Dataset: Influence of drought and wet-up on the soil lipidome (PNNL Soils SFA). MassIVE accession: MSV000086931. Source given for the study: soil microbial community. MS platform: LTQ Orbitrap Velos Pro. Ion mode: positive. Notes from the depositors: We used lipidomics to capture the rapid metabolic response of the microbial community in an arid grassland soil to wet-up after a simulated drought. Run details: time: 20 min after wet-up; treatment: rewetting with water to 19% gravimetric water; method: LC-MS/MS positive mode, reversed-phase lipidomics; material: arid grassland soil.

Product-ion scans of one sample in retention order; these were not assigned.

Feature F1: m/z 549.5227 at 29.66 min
121.109  77
123.145  104
135.054  103
137.133  100
149.097  114
151.189  82
237.193  92
247.197  76
251.232  84
261.171  140
265.283  244
267.308  116
275.252  78
279.234  488
285.239  85
293.230  226
307.317  87
311.321  77
321.368  89
323.389  129
357.224  88
413.383  144
425.055  103
465.399  88
481.333  999
530.486  77
531.429  324
532.408  195

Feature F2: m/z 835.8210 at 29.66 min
411.432  96
421.514  38
425.367  40
429.419  48
534.751  38
535.648  41
539.603  40
553.717  70
564.616  44
569.534  93
579.751  66
583.545  35
585.712  40
633.710  48
695.519  37
752.960  39
777.666  102
789.697  44
791.069  49
793.913  38
799.793  71
801.945  39
803.800  49
807.646  66
817.826  999
818.781  369
819.840  46
826.454  58

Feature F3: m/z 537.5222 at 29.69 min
123.146  105
137.025  124
151.136  105
165.094  75
183.218  50
193.190  76
225.262  101
239.284  46
249.289  96
267.290  316
271.164  141
281.196  233
281.971  43
283.356  42
297.274  135
311.380  999
413.424  54
468.426  48
469.397  218
491.451  71
501.540  118
504.090  151
519.392  551
520.220  360
521.126  68
523.238  64
527.980  73
528.811  61

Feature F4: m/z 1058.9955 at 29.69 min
285.146  42
414.375  42
630.637  58
659.803  48
692.607  52
790.599  44
803.033  181
879.138  107
885.883  59
894.707  45
904.636  42
998.997  89
1000.687  63
1015.113  49
1016.382  170
1017.305  94
1019.187  42
1022.502  58
1023.422  52
1024.095  51
1027.135  50
1029.327  42
1033.159  48
1040.290  103
1041.032  999
1041.911  687
1042.901  58
1049.851  66

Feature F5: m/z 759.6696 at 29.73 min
665.695  331
683.696  440
701.667  999
741.779  39

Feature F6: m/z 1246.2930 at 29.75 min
615.671  71
633.683  37
651.719  91
669.689  999
1210.239  32
1227.745  130
1228.365  606
1229.020  34

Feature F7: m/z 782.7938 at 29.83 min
262.232  132
276.310  147
278.270  84
290.322  386
326.207  61
500.583  153
514.681  118
526.600  80
528.538  836
529.160  60
540.621  118
542.596  550
554.635  55
556.608  266
576.627  65
651.986  62
665.901  459
722.569  82
723.807  89
726.701  615
732.856  72
751.543  75
754.863  444
755.847  53
764.772  999
765.724  355
772.207  54
773.383  83

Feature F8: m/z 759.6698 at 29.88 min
665.692  321
683.686  394
701.675  999
702.397  32
741.796  39

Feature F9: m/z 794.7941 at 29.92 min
90.978  432
101.893  430
121.967  434
127.825  408
151.911  477
182.933  563
194.882  484
232.844  504
259.949  486
266.335  510
320.192  445
465.790  457
480.725  531
535.612  486
536.608  610
537.607  999
576.335  457
767.723  585
776.878  968

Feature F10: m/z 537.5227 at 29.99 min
113.124  224
123.094  202
125.153  251
127.091  301
137.122  207
141.041  174
155.161  269
165.168  141
169.175  177
183.141  229
197.207  137
211.143  335
249.268  343
253.291  242
267.266  807
281.160  111
283.281  131
297.332  204
311.339  999
467.216  101
469.554  299
501.548  106
514.044  151
519.576  809
520.410  690
526.224  126
528.262  229
531.163  108

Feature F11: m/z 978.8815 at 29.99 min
282.297  85
679.674  999
693.677  98
961.046  62
962.063  109

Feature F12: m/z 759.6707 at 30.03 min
665.660  298
683.659  439
701.698  999
741.803  33

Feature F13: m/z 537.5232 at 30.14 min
123.126  202
125.094  100
127.128  95
137.072  111
141.086  258
150.994  124
155.179  250
169.198  128
193.222  107
211.179  242
249.311  249
253.263  142
267.290  482
281.169  245
282.007  192
311.263  545
345.207  96
469.414  420
481.293  102
491.532  111
501.513  125
519.393  999
520.298  892
521.093  130
523.203  99
525.117  107
528.177  173
531.528  148

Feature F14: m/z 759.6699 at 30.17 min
665.641  338
683.672  433
701.649  999
702.325  43
741.801  34

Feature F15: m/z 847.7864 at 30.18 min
177.160  46
189.160  90
191.120  69
205.160  41
215.090  132
217.125  44
227.176  36
231.123  36
233.131  359
243.176  37
245.157  46
259.191  55
267.225  38
285.161  85
287.175  167
339.213  37
405.354  277
423.361  999
441.448  37
576.692  39
627.690  48
641.647  921
669.823  56
683.739  49
709.831  77
789.832  37
829.799  424
830.812  108

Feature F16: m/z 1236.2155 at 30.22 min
553.629  136
555.636  60
571.632  44
609.602  66
627.636  236
629.744  78
645.664  115
647.640  34
663.658  999
665.631  244
1200.189  58
1218.229  806
1219.191  41

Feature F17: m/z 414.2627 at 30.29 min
109.134  67
187.194  34
215.987  192
217.005  38
255.160  47
297.214  58
395.425  467
396.280  999
397.263  601
414.259  939

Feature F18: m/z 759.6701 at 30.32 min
665.621  305
683.702  412
701.665  999
702.492  40
741.830  33

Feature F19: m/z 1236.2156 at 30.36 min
551.620  46
553.678  97
555.683  50
571.512  37
609.635  52
611.610  34
627.637  237
629.681  96
645.705  101
647.672  34
663.654  962
665.677  268
957.641  83
1200.311  100
1218.189  999
1219.249  34

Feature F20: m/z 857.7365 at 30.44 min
415.418  32
429.482  31
441.387  999
443.414  168
577.435  31
591.499  799
593.507  107
839.821  156

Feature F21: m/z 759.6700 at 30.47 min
665.676  336
683.698  459
701.695  999

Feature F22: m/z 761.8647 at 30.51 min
760.522  6
760.639  8
760.862  999
761.136  6
761.187  6
761.257  6
761.317  6
761.385  5
761.446  5
761.514  6
761.653  10
761.864  624
762.149  5

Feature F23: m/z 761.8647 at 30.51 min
667.785  370
685.842  446
703.777  999

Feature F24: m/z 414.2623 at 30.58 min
97.110  37
109.133  38
215.977  202
297.309  32
395.457  476
396.316  999
397.297  688
414.266  919

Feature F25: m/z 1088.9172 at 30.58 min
510.461  37
528.506  150
546.509  713
602.512  31
1034.929  80
1052.939  255
1070.974  999

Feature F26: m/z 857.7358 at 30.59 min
415.374  34
417.474  31
429.413  34
441.402  999
443.423  184
577.424  34
591.466  804
593.408  125
839.784  198
840.823  35

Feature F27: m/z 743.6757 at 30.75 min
667.661  723
674.355  84
675.377  31
685.664  999
686.404  40
724.933  47
725.730  215
726.560  36

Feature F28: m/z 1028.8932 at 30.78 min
500.502  52
542.531  75
975.073  100
992.984  310
1010.999  999

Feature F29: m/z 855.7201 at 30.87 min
97.101  36
111.117  31
151.075  33
165.091  65
191.070  118
309.112  46
311.127  123
323.127  252
325.143  454
337.143  77
365.174  72
439.357  29
561.430  66
576.417  131
577.424  134
589.424  805
827.727  73
855.720  999

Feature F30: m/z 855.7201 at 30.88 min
311.121  38
323.194  48
325.115  203
365.188  32
561.526  32
577.503  140
589.487  999
827.831  141
837.873  144
838.665  47

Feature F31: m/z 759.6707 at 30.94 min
665.608  326
683.667  460
701.700  999

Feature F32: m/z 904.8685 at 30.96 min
369.325  177
603.655  118
604.616  188
605.651  451
619.709  41
625.594  36
633.649  143
638.507  39
648.695  46
650.749  36
817.779  53
818.464  39
835.383  67
836.436  210
837.402  53
842.054  41
844.769  78
846.199  54
846.959  40
858.785  38
868.376  65
869.110  79
869.976  89
872.872  86
876.578  52
886.113  92
886.891  999
887.854  570

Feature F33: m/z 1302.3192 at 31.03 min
557.610  68
575.683  31
597.659  46
613.702  56
615.700  129
631.700  30
633.725  44
651.707  185
669.764  127
671.804  36
689.844  44
707.727  194
725.764  204
743.743  273
856.852  43
1210.431  54
1227.859  71
1228.479  280
1246.378  39
1265.806  30
1266.410  62
1283.250  37
1284.329  999
1285.333  57

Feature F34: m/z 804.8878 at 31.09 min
272.292  47
282.281  76
296.288  141
300.325  999
328.356  63
787.014  814
788.084  67

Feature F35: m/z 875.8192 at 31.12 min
189.105  71
191.159  63
215.197  102
217.161  56
231.188  47
233.119  322
247.151  36
259.167  49
267.147  49
285.169  102
287.265  154
405.320  355
423.353  999
441.456  39
576.608  65
601.664  37
602.644  49
655.725  57
669.709  986
697.720  44
711.643  54
737.875  59
751.785  38
761.794  40
807.465  62
817.625  61
857.784  557
858.783  164

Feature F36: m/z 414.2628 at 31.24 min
97.077  36
216.044  199
217.121  46
297.231  35
395.313  340
396.266  999
397.251  596

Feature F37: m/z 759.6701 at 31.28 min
665.649  315
683.647  455
701.645  999

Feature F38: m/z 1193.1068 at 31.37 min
91.999  876
101.073  876
124.939  899
156.882  847
158.101  858
182.998  992
202.997  841
273.091  999
347.344  812
376.817  909
392.037  837
682.273  910
888.583  960

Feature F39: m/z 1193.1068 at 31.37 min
646.199  32
764.766  31
796.726  30
910.888  49
950.954  41
1050.626  32
1124.799  35
1131.305  37
1132.830  59
1133.846  30
1135.209  64
1148.667  37
1153.187  45
1157.567  45
1161.188  79
1165.147  35
1174.055  54
1175.162  999
1176.006  108
1176.673  52
1183.564  36

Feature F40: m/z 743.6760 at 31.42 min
667.087  63
667.703  762
674.329  123
675.336  56
684.981  108
685.693  999
724.760  31
725.666  179
726.613  37

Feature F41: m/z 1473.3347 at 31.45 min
746.785  107
947.850  69
1031.884  74
1102.092  71
1119.871  79
1133.174  91
1135.703  74
1201.282  79
1206.292  76
1214.281  95
1246.050  80
1279.809  102
1349.070  73
1358.412  80
1397.469  75
1399.658  108
1404.599  97
1413.393  78
1414.307  190
1415.153  97
1416.402  83
1429.708  70
1436.881  93
1441.243  147
1445.505  111
1454.438  473
1455.369  999
1456.358  447

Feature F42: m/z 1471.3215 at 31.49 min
608.520  100
895.673  95
926.838  96
980.101  110
1043.063  129
1044.102  160
1074.984  119
1174.064  99
1185.346  219
1199.089  209
1200.267  148
1201.342  150
1216.115  92
1219.195  135
1268.901  154
1330.226  190
1343.746  188
1367.384  121
1372.479  113
1384.991  120
1402.741  161
1404.146  197
1428.773  153
1435.750  165
1453.536  326
1454.334  999
1455.293  383
1456.622  112

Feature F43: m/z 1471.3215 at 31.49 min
563.778  62
593.683  51
672.865  115
708.925  60
791.700  50
865.945  52
910.017  51
920.033  88
1025.860  66
1123.774  55
1159.916  53
1203.728  65
1214.467  61
1226.760  61
1227.694  65
1265.793  52
1403.684  106
1411.211  119
1414.645  51
1415.380  66
1427.688  87
1434.664  52
1435.704  88
1436.483  81
1439.456  68
1452.578  215
1453.314  999
1454.376  218

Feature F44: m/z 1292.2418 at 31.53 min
551.605  128
553.636  231
555.697  83
567.771  60
569.610  104
607.737  68
609.747  175
611.728  141
627.676  187
629.778  112
643.581  64
645.671  224
647.734  67
663.681  100
665.776  74
683.753  131
685.709  75
701.672  285
703.746  51
719.671  281
721.704  67
737.682  503
1200.306  231
1217.745  59
1218.414  309
1238.311  66
1256.333  253
1274.284  999

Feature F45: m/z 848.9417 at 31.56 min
534.598  16
535.600  37
536.604  15
590.659  24
591.663  72
592.666  35
595.657  6
829.929  44
830.933  37
831.934  7
847.398  6
848.941  999

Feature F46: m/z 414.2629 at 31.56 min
109.115  26
216.089  182
217.172  28
241.208  25
255.284  29
256.250  26
395.393  327
396.286  781
397.375  676
414.267  999

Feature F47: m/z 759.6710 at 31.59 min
95.085  35
307.669  31
355.304  54
367.291  37
384.325  999
401.351  500
665.598  96
685.949  37
736.274  31
754.447  31
759.669  217

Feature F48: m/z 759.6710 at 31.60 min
665.616  341
683.614  423
701.615  999
702.298  43

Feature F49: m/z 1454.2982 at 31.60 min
719.252  99
847.174  857
848.288  555
871.629  102
958.692  113
1026.910  125
1027.958  123
1042.046  105
1054.833  86
1057.049  87
1059.210  95
1132.278  83
1153.052  94
1175.811  97
1294.264  95
1314.175  116
1320.221  95
1341.433  121
1353.071  112
1385.863  123
1392.377  114
1397.089  109
1411.841  83
1418.890  164
1424.095  160
1436.709  629
1437.578  999
1438.504  82

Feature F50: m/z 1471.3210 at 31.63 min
513.707  320
583.441  152
643.847  575
749.048  621
757.864  138
776.880  266
787.574  160
812.859  287
858.045  266
911.835  370
1044.611  389
1061.250  559
1120.253  336
1207.831  304
1293.295  656
1414.481  675
1436.435  495
1437.229  212
1441.024  418
1445.226  999
1453.970  150
1455.395  260

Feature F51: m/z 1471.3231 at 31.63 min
518.558  286
563.613  262
631.657  268
733.678  510
840.962  552
935.628  141
949.677  997
958.903  379
1029.820  238
1055.974  118
1057.579  414
1066.888  319
1106.793  441
1131.031  256
1169.168  193
1170.395  420
1176.110  144
1342.397  175
1355.041  275
1370.488  211
1390.706  332
1411.766  424
1439.206  647
1450.065  124
1453.367  999
1457.143  899
